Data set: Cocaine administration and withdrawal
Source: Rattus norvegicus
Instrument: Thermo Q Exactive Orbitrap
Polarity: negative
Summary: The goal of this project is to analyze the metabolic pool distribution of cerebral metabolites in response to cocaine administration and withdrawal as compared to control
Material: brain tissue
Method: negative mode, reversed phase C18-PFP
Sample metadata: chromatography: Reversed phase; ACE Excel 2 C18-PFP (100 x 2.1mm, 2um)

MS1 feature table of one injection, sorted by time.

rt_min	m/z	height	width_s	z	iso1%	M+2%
0.53	380.1	1.8e4	2	-	-	-
0.53	291.1	8.4e3	2	-	-	-
0.53	356.0	7.2e3	2	-	-	-
0.54	339.0	8.6e3	3	-	-	-
0.55	205.0	2.5e4	2	1	14	-
0.55	298.0	2.0e4	2	-	-	-
0.55	304.1	1.8e4	2	-	-	-
0.55	340.1	1.6e4	2	-	-	-
0.55	419.0	9.8e3	2	-	-	-
0.55	241.1	9.1e3	2	-	-	-
0.55	185.0	2.3e4	2	-	-	-
0.55	579.1	2.2e4	2	1	26	13
0.55	191.0	1.5e4	2	1	14	-
0.55	167.0	1.3e4	2	-	-	-
0.55	127.0	8.7e3	2	-	-	-
0.55	290.1	7.5e3	2	-	-	-
0.55	111.1	6.9e3	2	-	-	-
0.56	313.0	1.0e4	2	-	-	-
0.56	283.1	9.3e3	2	-	-	-
0.58	248.1	6.1e3	1	-	-	-
0.58	129.0	3.4e4	3	-	-	-
0.58	528.6	3.4e4	2	-	-	-
0.58	289.0	3.3e4	4	-	-	-
0.58	560.0	2.8e4	2	-	-	-
0.58	387.0	2.3e4	4	-	-	-
0.58	552.6	2.0e4	2	-	-	-
0.58	232.1	1.8e4	3	-	-	-
0.58	488.6	1.7e4	2	-	-	-
0.58	197.0	1.6e4	2	-	-	-
0.58	570.8	1.3e4	4	-	-	-
0.58	153.0	1.2e4	2	-	-	-
0.58	461.0	1.1e4	3	-	-	-
0.58	139.0	7.4e3	2	-	-	-
0.58	538.5	7.1e3	4	-	-	-
0.59	176.9	4.0e4	2	-	-	-
0.59	161.1	3.5e4	2	-	-	-
0.59	231.0	1.6e4	2	-	-	-
0.59	130.1	1.5e4	2	-	-	-
0.59	326.9	1.1e4	2	-	-	-
0.60	175.1	3.6e4	2	-	-	-
0.60	770.7	3.1e4	2	-	-	-
0.60	593.0	2.4e4	3	-	-	-
0.60	549.9	2.2e4	8	-	-	-
0.60	199.1	1.8e4	3	-	-	-
0.60	636.8	1.6e4	3	-	-	-
0.60	637.8	1.3e4	2	-	-	-
0.60	372.1	1.2e4	2	-	-	-
0.60	953.6	1.1e4	2	1	71	-
0.60	569.1	7.5e3	3	-	-	-
0.60	224.1	5.9e3	1	-	-	-
0.60	230.2	5.7e3	3	-	-	-
0.60	378.1	4.3e4	3	-	-	-
0.60	898.8	4.0e4	1	-	-	-
0.60	800.7	3.7e4	3	-	-	-
0.60	659.9	3.6e4	2	-	-	-
0.60	616.7	3.2e4	1	-	-	-
0.60	714.7	2.9e4	1	-	-	-
0.60	312.0	2.8e4	2	-	-	-
0.60	617.9	2.7e4	2	-	-	-
0.60	799.6	2.7e4	4	-	-	-
0.60	113.0	2.7e4	2	1	17	-
0.60	897.8	2.5e4	1	-	-	-
0.60	524.7	2.3e4	2	-	-	-
0.60	919.8	2.1e4	2	-	-	-
0.60	855.5	2.1e4	2	1	65	-
0.60	862.8	1.7e4	2	-	-	-
0.60	634.0	1.6e4	1	-	-	-
0.60	451.9	1.5e4	1	-	-	-
0.60	354.1	1.2e4	2	-	-	-
0.60	775.9	1.1e4	2	-	-	-
0.60	203.1	9.9e3	3	-	-	-
0.60	276.1	6.2e3	2	-	-	-
0.60	85.0	6.0e3	5	-	-	-
0.60	866.9	5.7e3	2	-	-	-
0.61	886.1	4.0e4	2	-	-	-
0.61	702.9	4.0e4	1	-	-	-
0.61	938.9	3.8e4	1	-	-	-
0.61	515.9	3.7e4	3	-	-	-
0.61	609.9	3.4e4	2	1	59	-
0.61	148.1	3.3e4	2	-	-	-
0.61	750.6	3.2e4	2	-	-	-
0.61	228.1	2.9e4	2	-	-	-
0.61	463.2	2.9e4	3	-	-	-
0.61	797.8	2.7e4	2	-	-	-
0.61	849.9	2.4e4	5	-	-	-
0.61	983.8	2.2e4	5	1	97	-
0.61	744.5	2.2e4	2	-	-	-
0.61	160.1	2.1e4	3	-	-	-
0.61	369.1	1.5e4	4	-	-	-
0.61	955.9	1.3e4	2	-	-	-
0.61	757.0	1.2e4	3	-	-	-
0.61	596.0	1.1e4	2	-	-	-
0.61	969.9	1.0e4	2	-	-	-
0.61	712.7	9.9e3	2	-	-	-
0.61	723.9	7.1e3	2	-	-	-
0.61	992.9	7.0e3	3	-	-	-
0.61	123.1	6.8e3	3	-	-	-
0.61	892.9	5.9e3	2	-	-	-
0.62	835.9	4.1e4	2	-	-	-
0.62	154.1	4.1e4	2	-	-	-
